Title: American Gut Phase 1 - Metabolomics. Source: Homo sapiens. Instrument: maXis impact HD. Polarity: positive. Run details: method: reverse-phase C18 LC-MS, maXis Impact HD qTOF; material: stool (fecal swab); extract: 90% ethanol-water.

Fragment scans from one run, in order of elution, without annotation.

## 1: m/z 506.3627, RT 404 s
(89.0599,119) (133.0854,78) (144.0781,33) (177.1136,50) (210.1163,31) (211.2024,40) (232.1310,34) (255.2328,1000) (256.2346,206) (257.2361,32)
(315.2201,31) (498.3568,45)

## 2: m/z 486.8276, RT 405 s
(89.0589,83) (95.0850,37) (133.0853,75) (177.1084,31) (211.2101,61) (255.2327,1000) (256.2370,150) (478.3111,54) (485.3122,52)

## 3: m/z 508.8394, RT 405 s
(87.0447,36) (89.0590,81) (95.0850,45) (133.0833,82) (177.1098,77) (188.1043,42) (210.1187,45) (211.2044,32) (227.2024,291) (254.1557,37)
(255.2328,1000) (256.2327,126) (257.2344,36) (395.2345,31) (447.2658,54) (500.3269,52) (507.2975,114)

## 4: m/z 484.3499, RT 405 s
(85.1005,39) (89.0599,93) (95.0856,33) (133.0858,156) (177.1141,49) (211.2073,51) (255.2320,1000) (256.2363,186) (283.1722,35) (465.3804,43)
(478.3159,36)

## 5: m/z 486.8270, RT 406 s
(89.0593,63) (133.0840,45) (137.1333,41) (177.1118,56) (211.2028,57) (221.1400,33) (233.2283,38) (254.1441,40) (255.2314,1000) (256.2357,264)
(377.2152,34) (484.3102,33) (485.3086,57)

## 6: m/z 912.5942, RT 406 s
(89.0605,15) (255.2317,132) (256.2341,73) (257.2374,61) (549.3199,18) (683.3788,32) (908.6395,100) (909.4431,56) (909.6399,43) (910.4702,35)
(910.5654,12) (910.6077,18) (910.6636,20) (912.5928,1000)

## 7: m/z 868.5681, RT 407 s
(89.0587,18) (177.1149,12) (255.2327,95) (256.2353,63) (257.2358,21) (639.3578,26) (864.6164,71) (865.6226,34) (868.5697,1000)

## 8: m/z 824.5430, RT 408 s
(255.2329,69) (256.2347,47) (257.2390,20) (595.3352,19) (820.5906,61) (821.5899,29) (824.5426,1000)

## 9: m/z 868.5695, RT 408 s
(89.0597,13) (133.0869,15) (255.2327,63) (256.2365,67) (257.2385,39) (639.3614,25) (640.3679,12) (864.6166,66) (865.6212,34) (868.5698,1000)

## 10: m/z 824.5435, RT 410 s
(255.2319,61) (256.2355,45) (257.2376,18) (820.5953,68) (821.5870,22) (824.5417,1000)

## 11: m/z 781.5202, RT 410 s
(779.5142,1000) (781.5191,111)

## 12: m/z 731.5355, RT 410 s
(89.0596,44) (133.0859,64) (255.2325,1000) (256.2359,155) (713.5040,111) (714.5069,39) (731.5351,325)

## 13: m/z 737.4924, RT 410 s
(735.4875,1000) (737.4931,102)

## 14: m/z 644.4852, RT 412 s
(89.0600,43) (133.0861,46) (255.2327,1000) (256.2362,190) (625.4532,136) (626.4560,39) (642.4799,463) (644.4865,37)

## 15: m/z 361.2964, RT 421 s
(135.0701,121) (151.0302,73) (151.0942,66) (184.8860,47) (185.1472,76) (197.0656,52) (227.1725,59) (245.1132,43) (255.1962,78) (255.2312,1000)
(256.2368,381) (298.3391,59) (308.1926,61) (339.2481,80) (341.3742,50) (359.2928,45) (359.3769,83)

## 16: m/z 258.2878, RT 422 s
(85.1058,330) (111.1139,303) (211.0529,187) (218.0984,339) (239.1549,473) (240.0995,152) (256.2390,187) (256.2638,1000)

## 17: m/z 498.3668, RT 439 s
(89.0595,59) (133.0857,46) (166.0898,30) (177.1116,35) (210.1145,44) (221.1376,31) (239.2364,79) (283.2636,1000) (284.2661,217) (285.2709,40)
(479.4005,38) (489.8524,42) (492.3332,43) (495.3322,32) (496.3353,30)

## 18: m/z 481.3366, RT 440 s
(89.0584,177) (102.0693,37) (133.0862,245) (177.1132,179) (221.1359,37) (283.2630,1000) (284.2680,197) (285.2715,45) (479.3325,116)

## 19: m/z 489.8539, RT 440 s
(81.0699,38) (85.1024,53) (89.0602,90) (133.0830,50) (144.0727,53) (171.1370,53) (177.1164,49) (187.1384,35) (195.1363,40) (228.0359,43)
(239.2384,86) (279.2253,33) (283.2635,1000) (284.2634,261) (285.2785,35) (297.2525,34) (333.1914,33) (351.2460,44) (362.2346,36) (377.2047,33)
(487.9731,32) (488.2994,137)

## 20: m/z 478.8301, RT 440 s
(85.1004,33) (89.0595,113) (133.0849,71) (177.1117,93) (239.2363,60) (283.2640,1000) (284.2661,146) (351.2080,31) (470.3169,43) (470.8116,34)

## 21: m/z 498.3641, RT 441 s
(89.0592,59) (133.0887,52) (177.1120,41) (188.1032,47) (239.2408,41) (283.2639,1000) (284.2659,172) (285.2657,31) (329.2374,38) (492.3244,37)

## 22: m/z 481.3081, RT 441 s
(89.0604,65) (133.0853,98) (134.0892,28) (177.1120,53) (232.1328,21) (239.2398,44) (283.2637,706) (284.2662,162) (470.3195,32) (479.3336,36)
(481.3079,1000)

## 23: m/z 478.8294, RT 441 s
(85.1000,37) (89.0598,107) (133.0870,59) (166.0907,31) (177.1113,37) (239.2422,84) (283.2632,1000) (284.2667,190) (351.2036,49) (470.3143,52)

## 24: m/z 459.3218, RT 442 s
(89.0605,186) (133.0859,285) (134.0849,33) (144.0810,41) (155.0995,69) (177.1105,41) (239.2374,75) (283.2620,1000) (284.2689,320) (309.1904,33)
(457.3517,92)

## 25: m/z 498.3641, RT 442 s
(89.0596,79) (97.1014,37) (133.0871,109) (166.0856,34) (239.2395,83) (253.9852,32) (276.1602,34) (283.2637,1000) (284.2667,194) (373.2101,36)
(492.3213,32) (495.3363,66) (496.3243,40)

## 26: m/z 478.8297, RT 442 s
(133.0865,189) (232.1279,30) (239.2348,64) (254.1442,39) (276.1563,43) (283.2627,1000) (284.2673,206) (477.3260,43)

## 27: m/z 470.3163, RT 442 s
(89.0588,165) (95.0845,45) (97.1024,31) (166.0894,40) (177.1107,121) (188.0708,54) (188.0920,39) (224.1137,37) (239.1460,49) (239.2445,99)
(240.2431,34) (252.1733,32) (265.1581,40) (283.2621,1000) (284.2697,141) (354.2670,40) (467.5452,33) (468.5413,98) (470.3097,83)

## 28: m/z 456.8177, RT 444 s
(89.0657,132) (98.9816,87) (109.1032,111) (125.1341,108) (133.0824,188) (153.1553,87) (171.1364,160) (225.1248,87) (239.2383,135) (240.2551,111)
(281.0599,132) (283.2647,1000) (284.2648,257) (335.3044,125) (343.8176,94) (353.2137,104) (354.2923,62) (397.2975,76) (411.1987,83) (412.2558,69)
(438.3358,83) (455.2591,66)

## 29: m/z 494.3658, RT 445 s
(89.0600,46) (90.0621,59) (121.1043,74) (131.0652,65) (155.0986,59) (161.1348,44) (165.0884,48) (178.1239,48) (213.2256,53) (232.1331,67)
(241.2005,63) (255.2323,1000) (256.2403,61) (257.2144,51) (258.1972,78) (283.2611,67) (316.0869,46) (349.1820,50) (388.3475,70) (477.3496,51)
(491.3687,67) (494.3668,221)

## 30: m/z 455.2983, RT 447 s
(85.0309,56) (116.9936,51) (120.0791,69) (133.0859,118) (171.1411,53) (173.1486,62) (181.9338,60) (187.1501,80) (199.1632,56) (223.1149,76)
(225.1632,80) (237.1910,102) (239.2406,56) (337.1481,53) (377.3197,78) (395.7081,65) (410.3542,89) (417.8700,107) (438.1862,65) (452.5320,94)
(453.3229,87) (455.2978,1000)

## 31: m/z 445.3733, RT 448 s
(81.0675,58) (137.0764,76) (141.0917,65) (151.1491,47) (163.0984,44) (165.0903,84) (171.1350,50) (175.1374,102) (197.0775,71) (201.1817,63)
(205.1216,110) (227.2148,94) (233.1529,50) (239.1076,58) (283.1909,47) (283.2656,1000) (284.2664,92) (346.2617,55) (427.3636,81) (428.3640,128)
(442.3823,89) (443.3333,102)

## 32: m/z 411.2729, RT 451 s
(81.0697,46) (135.1174,52) (175.1515,46) (177.1265,33) (203.1789,77) (209.1426,65) (233.0688,50) (251.1869,35) (288.0886,40) (291.2278,52)
(407.3107,42) (409.2244,40) (411.2719,1000)

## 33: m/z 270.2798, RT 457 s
(85.1028,55) (111.1161,31) (187.0721,18) (221.8919,32) (270.2821,1000)

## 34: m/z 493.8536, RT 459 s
(89.0593,83) (131.0762,32) (133.0875,34) (283.2006,44) (283.2648,1000) (284.2678,206) (297.2873,34) (477.3792,182) (478.3833,52)

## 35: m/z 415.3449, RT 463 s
(84.0910,100) (95.0826,104) (130.0905,70) (133.0724,107) (215.1755,80) (237.1788,124) (284.8118,84) (309.2796,1000) (310.2801,247) (311.2812,77)
(381.2512,141) (397.2861,64) (397.3424,64) (413.2997,157)

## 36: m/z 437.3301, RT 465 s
(83.0084,27) (87.0442,54) (93.0720,24) (98.9837,265) (109.1034,19) (116.9965,66) (119.0019,17) (126.9319,29) (182.1648,18) (194.1093,29)
(199.0096,24) (266.9824,25) (345.1010,20) (351.3228,96) (358.2264,18) (371.0564,20) (379.3258,28) (419.2288,34) (422.3630,21) (423.3432,46)
(435.3094,47) (437.3249,1000)

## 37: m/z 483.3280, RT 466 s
(119.0904,35) (401.8011,37) (481.3496,1000) (481.5489,49) (483.3331,152)

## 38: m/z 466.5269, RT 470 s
(109.0556,81) (162.1127,64) (165.1257,64) (224.2005,92) (231.0592,56) (262.2165,53) (291.2214,45) (297.2727,53) (359.8337,53) (387.3529,67)
(405.2669,78) (405.2916,73) (425.2834,50) (447.3390,53) (463.3218,56) (464.3906,59) (466.5323,1000)

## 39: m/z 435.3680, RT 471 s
(81.0682,85) (98.9850,1000) (103.0374,90) (140.0717,80) (150.1425,75) (161.0977,59) (199.0156,49) (214.9847,72) (228.9996,44) (230.0010,88)
(264.2323,111) (273.0920,49) (419.2906,93) (433.2499,47) (433.2960,49)

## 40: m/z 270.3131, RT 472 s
(85.1030,64) (201.0547,73) (243.1167,53) (253.2144,50) (270.3147,1000)

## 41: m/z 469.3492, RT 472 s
(81.0649,59) (109.0991,62) (111.1188,100) (133.0832,97) (166.0952,59) (171.1418,74) (192.0149,64) (195.1117,52) (216.0217,74) (220.1320,55)
(227.2028,71) (239.1458,152) (264.7191,55) (289.2969,55) (311.2961,69) (319.3059,69) (321.1296,57) (448.6814,52) (466.5355,1000) (467.3184,55)
(467.5372,584) (469.3526,793)

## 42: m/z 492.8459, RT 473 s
(83.0855,31) (89.0606,79) (95.0862,45) (133.0863,161) (171.1382,44) (177.1109,93) (267.2671,61) (311.2949,1000) (312.2987,112)

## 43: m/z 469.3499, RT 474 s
(89.0584,68) (111.1187,64) (115.0801,66) (119.0848,73) (124.0817,87) (155.1397,87) (210.1218,73) (212.1622,64) (227.1702,77) (227.1964,105)
(289.1337,73) (304.1457,61) (311.2941,255) (347.1575,96) (349.3139,68) (395.3112,64) (466.5314,1000) (467.2561,68) (467.3292,64) (467.3614,61)
(467.5471,200) (469.3522,827)

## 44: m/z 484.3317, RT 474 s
(89.0592,118) (95.0834,52) (123.1153,46) (124.1175,31) (133.0843,59) (172.1429,58) (177.1106,51) (177.1280,49) (178.1107,40) (210.1126,33)
(232.1267,78) (267.2812,42) (311.2574,44) (311.2960,1000) (312.2972,213) (313.2993,32) (340.2105,40) (360.7056,39) (482.3521,40)

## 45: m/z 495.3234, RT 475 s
(87.0457,13) (89.0609,71) (95.0858,20) (97.1011,22) (133.0868,44) (177.1136,46) (188.1040,14) (221.1369,22) (232.1300,13) (267.2675,40)
(311.2957,419) (312.2992,89) (495.3240,1000)

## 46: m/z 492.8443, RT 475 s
(89.0594,103) (133.0844,144) (155.0976,32) (177.1155,135) (267.2666,30) (311.2943,1000) (312.3005,159) (351.1979,36) (484.3396,47) (484.8390,34)

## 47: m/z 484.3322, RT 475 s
(89.0609,57) (99.1164,49) (124.0833,34) (133.0902,60) (144.0780,50) (267.2664,53) (311.2934,1000) (312.2972,252) (313.3000,37) (481.3525,76)

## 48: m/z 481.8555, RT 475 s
(81.0704,44) (89.0572,74) (95.0849,72) (103.0381,41) (117.0891,45) (133.0870,104) (166.0894,81) (177.1106,70) (210.1084,76) (221.1407,69)
(254.1442,42) (270.1097,59) (311.2942,1000) (312.3049,132) (313.3009,59) (365.2608,45) (400.2067,46) (421.2077,40) (421.3531,62) (463.3975,62)
(464.4029,97) (480.3149,47)

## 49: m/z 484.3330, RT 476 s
(89.0603,95) (123.1181,39) (133.0871,70) (166.0885,54) (177.1116,55) (221.1367,40) (243.1509,31) (267.2642,43) (311.2953,1000) (312.2985,274)
(313.3033,44) (464.4044,33)

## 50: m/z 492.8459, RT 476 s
(85.1030,40) (89.0579,112) (133.0864,180) (137.1375,36) (177.1111,70) (221.1477,45) (267.2645,74) (297.2774,39) (311.2514,32) (311.2960,1000)
(312.2995,168) (421.2300,31)

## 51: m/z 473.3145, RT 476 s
(87.0419,40) (89.0592,124) (133.0858,75) (177.1150,77) (221.1377,60) (224.1354,33) (243.1489,39) (267.2699,33) (311.2950,1000) (312.3016,162)
(313.3073,46) (377.2147,48) (470.8066,45) (471.3285,35) (473.3108,797)

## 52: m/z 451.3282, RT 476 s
(89.0612,244) (98.9813,78) (111.1155,89) (121.1025,51) (124.0890,96) (133.0883,263) (139.1449,49) (142.0915,67) (171.1316,91) (177.1078,257)
(183.1737,137) (193.1826,56) (221.1398,59) (227.1967,107) (239.1531,53) (243.1436,80) (253.0687,53) (267.2654,188) (284.2732,49) (309.1916,56)
(311.2938,1000) (312.2965,222)

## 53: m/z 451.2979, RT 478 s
(89.0611,159) (90.0652,60) (99.1171,81) (100.1187,62) (121.1036,48) (125.0333,66) (133.0848,330) (134.9831,48) (152.0587,56) (155.0993,56)
(171.1373,169) (177.1150,153) (183.1712,137) (219.1353,78) (221.1397,50) (227.1997,103) (227.9720,58) (265.1611,62) (311.2949,877) (312.2953,169)
(448.8698,52) (451.2950,1000)

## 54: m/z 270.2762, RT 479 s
(125.0892,72) (193.1583,31) (194.0318,101) (227.1458,47) (252.2356,54) (253.1940,47) (258.2723,53) (264.9927,82) (270.2789,1000)

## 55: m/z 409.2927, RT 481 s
(85.1028,48) (133.0840,156) (156.9962,53) (178.1188,63) (191.1139,88) (216.0066,76) (218.0322,53) (267.2650,40) (293.0668,55) (311.2933,86)
(312.2908,60) (323.1630,68) (397.2485,55) (407.2578,48) (409.2925,1000)

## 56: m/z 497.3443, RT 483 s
(98.9859,7) (107.0726,11) (111.1122,8) (171.1355,10) (191.1201,17) (203.1185,13) (218.0979,7) (242.2758,19) (261.1511,10) (261.1745,9)
(282.9894,14) (311.2966,33) (312.2802,6) (320.3109,8) (377.2044,9) (479.3322,12) (487.8304,6) (494.5634,120) (494.8293,10) (495.2104,7)
(495.5687,119) (497.3452,1000)

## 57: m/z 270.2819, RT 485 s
(83.0835,52) (84.0834,56) (113.0587,35) (117.9646,62) (204.8676,45) (224.2003,40) (251.2054,36) (253.2557,28) (268.7326,45) (270.2825,1000)

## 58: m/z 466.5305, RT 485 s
(87.0422,54) (126.0237,35) (127.1538,62) (131.0872,61) (133.1034,43) (175.1460,35) (185.1404,47) (201.1840,43) (223.0604,33) (229.0415,54)
(244.0448,28) (256.2346,38) (267.1542,69) (297.0887,38) (308.1931,29) (379.3077,43) (423.3469,31) (449.4029,29) (464.1951,52) (466.5365,1000)

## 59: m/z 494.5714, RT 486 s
(84.0870,79) (87.0452,76) (152.0137,93) (229.0442,76) (231.0813,97) (234.9739,79) (239.2406,108) (267.1742,93) (311.2121,93) (311.2957,1000)
(312.2932,324) (429.3492,79) (435.3572,93) (439.3451,79) (459.3478,108) (476.3718,83) (492.3571,65) (492.5485,126)

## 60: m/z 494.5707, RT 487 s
(87.0437,64) (132.1162,60) (148.1206,44) (212.1296,42) (267.1695,93) (311.2954,503) (428.9775,104) (481.3220,38) (492.5650,100) (494.5675,1000)

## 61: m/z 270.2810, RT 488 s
(123.0059,72) (230.2485,66) (238.2537,48) (270.2826,1000)

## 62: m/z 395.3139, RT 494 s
(78.0307,137) (133.0991,54) (137.1295,78) (146.9087,59) (161.1342,97) (175.1477,75) (196.0625,59) (248.2472,67) (271.2529,97) (302.2371,94)
(310.2991,105) (337.1993,62) (377.2742,59) (378.2160,94) (393.1635,51) (393.2030,73) (393.3282,116) (395.3111,1000)

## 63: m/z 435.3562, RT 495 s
(79.0550,74) (85.1011,43) (98.9844,1000) (116.9938,136) (155.1099,67) (179.0036,89) (205.1624,48) (213.1280,46) (214.0058,51) (229.0015,119)
(233.1432,39) (267.1707,50) (267.2723,50) (287.2290,39) (311.2959,371) (312.2948,55) (313.3071,50) (356.9097,39) (422.2530,41) (433.1665,43)
(433.2317,90) (433.3052,230)
